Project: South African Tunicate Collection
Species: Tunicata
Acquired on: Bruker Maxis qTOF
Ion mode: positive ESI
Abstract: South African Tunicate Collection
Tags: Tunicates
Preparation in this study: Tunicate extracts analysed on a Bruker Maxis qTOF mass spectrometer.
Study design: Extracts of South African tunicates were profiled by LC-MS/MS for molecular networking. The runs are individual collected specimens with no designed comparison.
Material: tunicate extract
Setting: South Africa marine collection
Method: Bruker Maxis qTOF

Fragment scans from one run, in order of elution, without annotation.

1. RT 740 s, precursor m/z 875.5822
vs (> 60 %): 875.585
s (25–60 %): 305.102, 323.115
m (5–25 %): 245.081, 259.102, 277.107, 287.094, 324.111, 815.549, 872.617

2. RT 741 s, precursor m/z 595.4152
vs (> 60 %): 581.580
m (5–25 %): 129.069, 221.143, 308.713, 311.292, 333.334, 345.326, 592.557, 593.457

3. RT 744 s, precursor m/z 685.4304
vs (> 60 %): 577.369
s (25–60 %): 465.246, 683.434, 683.510, 685.441
m (5–25 %): 239.056, 353.119, 385.207, 466.234, 682.124

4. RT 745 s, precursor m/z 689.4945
vs (> 60 %): 689.496
s (25–60 %): 577.372
m (5–25 %): 292.947, 353.122, 409.177, 465.250, 578.374, 579.380, 685.432, 687.520

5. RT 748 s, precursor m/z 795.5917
vs (> 60 %): 795.591
s (25–60 %): 686.459, 793.573
m (5–25 %): 177.046, 184.076, 259.252, 574.334, 687.464, 791.569, 792.562

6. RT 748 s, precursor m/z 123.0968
vs (> 60 %): 107.072
s (25–60 %): 123.097
m (5–25 %): 106.064, 108.066, 121.087

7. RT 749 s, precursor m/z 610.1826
vs (> 60 %): 285.011, 355.072, 610.184
s (25–60 %): 221.085, 239.097, 267.000, 299.063, 356.075, 357.072, 400.987

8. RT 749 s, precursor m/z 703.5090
vs (> 60 %): 703.512
m (5–25 %): 479.266, 591.388, 592.389, 637.473
w (≤ 5 %): 367.142, 480.254, 480.292, 700.453, 700.606

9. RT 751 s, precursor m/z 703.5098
vs (> 60 %): 703.514
s (25–60 %): 591.388
m (5–25 %): 479.264, 592.393
w (≤ 5 %): 367.144, 461.253, 480.266, 553.558, 637.477, 638.500

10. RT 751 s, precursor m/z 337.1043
vs (> 60 %): 337.105
m (5–25 %): 335.235

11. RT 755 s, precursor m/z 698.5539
vs (> 60 %): 591.387
s (25–60 %): 479.263
m (5–25 %): 181.054, 209.082, 235.062, 253.071, 327.144, 367.141, 439.266, 592.389

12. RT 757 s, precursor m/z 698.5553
vs (> 60 %): 591.384
s (25–60 %): 439.265, 479.264
m (5–25 %): 153.053, 163.075, 181.046, 207.068, 209.085, 253.074, 309.133

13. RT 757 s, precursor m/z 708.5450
vs (> 60 %): 705.531, 708.548
s (25–60 %): 704.526, 706.543
m (5–25 %): 245.124, 304.156, 368.176, 480.257, 580.016, 592.382

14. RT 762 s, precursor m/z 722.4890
vs (> 60 %): 495.264, 663.451
s (25–60 %): 551.327, 664.454, 685.434
m (5–25 %): 439.203, 496.266, 607.389, 665.457, 686.438

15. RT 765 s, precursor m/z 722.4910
vs (> 60 %): 685.435
s (25–60 %): 495.265, 663.452, 686.436
m (5–25 %): 439.203, 496.266, 497.274, 551.324, 552.330, 664.454

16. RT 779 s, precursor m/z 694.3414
vs (> 60 %): 653.321, 655.318
s (25–60 %): 654.323, 656.314
m (5–25 %): 597.240, 637.286, 639.291, 653.448, 657.276, 657.336

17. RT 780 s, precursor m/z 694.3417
vs (> 60 %): 653.319
s (25–60 %): 654.319, 655.319, 656.321
m (5–25 %): 516.170, 637.295, 639.289, 657.309, 691.455
w (≤ 5 %): 691.515

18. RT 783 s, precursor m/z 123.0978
vs (> 60 %): 107.076
s (25–60 %): 106.064
m (5–25 %): 103.958, 120.088, 123.099

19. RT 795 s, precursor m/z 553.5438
vs (> 60 %): 553.544
s (25–60 %): 331.310
m (5–25 %): 315.288, 316.282, 332.319, 371.340, 550.638, 551.357, 551.443, 551.632

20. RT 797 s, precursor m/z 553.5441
vs (> 60 %): 553.545
m (5–25 %): 184.990, 316.330, 331.309, 371.342, 497.485, 550.628
w (≤ 5 %): 332.313, 372.345, 551.629

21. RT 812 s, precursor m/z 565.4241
vs (> 60 %): 565.425
m (5–25 %): 282.275, 310.309, 559.210
w (≤ 5 %): 562.411

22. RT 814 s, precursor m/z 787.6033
vs (> 60 %): 787.604
m (5–25 %): 122.094, 146.989, 203.188, 553.540

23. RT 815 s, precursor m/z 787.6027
vs (> 60 %): 787.606
m (5–25 %): 553.544, 679.521, 784.515

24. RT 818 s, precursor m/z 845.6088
vs (> 60 %): 845.613
m (5–25 %): 233.082, 279.087, 297.097, 561.333, 733.477, 734.510, 786.592, 842.646, 843.644

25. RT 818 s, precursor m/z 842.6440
vs (> 60 %): 207.104, 279.085, 280.091, 297.098, 673.475, 733.483, 786.595, 842.644
s (25–60 %): 785.581, 840.644

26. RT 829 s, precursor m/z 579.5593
vs (> 60 %): 579.565
m (5–25 %): 358.334, 359.334, 467.441, 469.456, 497.493, 533.330, 576.417, 577.545
w (≤ 5 %): 453.434

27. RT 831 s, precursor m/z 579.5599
vs (> 60 %): 579.567
m (5–25 %): 357.324, 385.375, 441.416, 523.514, 576.531, 577.406
w (≤ 5 %): 371.349, 429.168, 509.494

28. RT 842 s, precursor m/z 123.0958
vs (> 60 %): 106.065, 107.072
s (25–60 %): 123.097
m (5–25 %): 103.951, 105.067, 120.079, 121.087

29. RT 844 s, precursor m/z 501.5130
vs (> 60 %): 501.514
m (5–25 %): 305.293
w (≤ 5 %): 220.190, 237.949, 245.908, 277.259, 290.269, 306.295, 318.310, 474.493

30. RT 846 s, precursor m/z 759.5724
vs (> 60 %): 759.570
m (5–25 %): 508.353, 517.315, 535.322, 647.446, 648.450, 757.401, 757.545
w (≤ 5 %): 159.141, 650.481

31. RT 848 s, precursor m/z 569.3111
vs (> 60 %): 569.312
m (5–25 %): 129.986, 158.960, 226.952, 265.961, 329.709, 331.306, 413.379, 495.246, 567.306

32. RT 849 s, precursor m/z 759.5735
vs (> 60 %): 759.573
m (5–25 %): 535.321, 647.447, 648.451
w (≤ 5 %): 184.072, 226.949, 423.198, 517.314, 536.322, 649.448

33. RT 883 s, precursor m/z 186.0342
vs (> 60 %): 145.007, 163.019
s (25–60 %): 102.997, 121.007, 181.030
m (5–25 %): 101.016, 125.970, 145.933, 159.972, 163.937
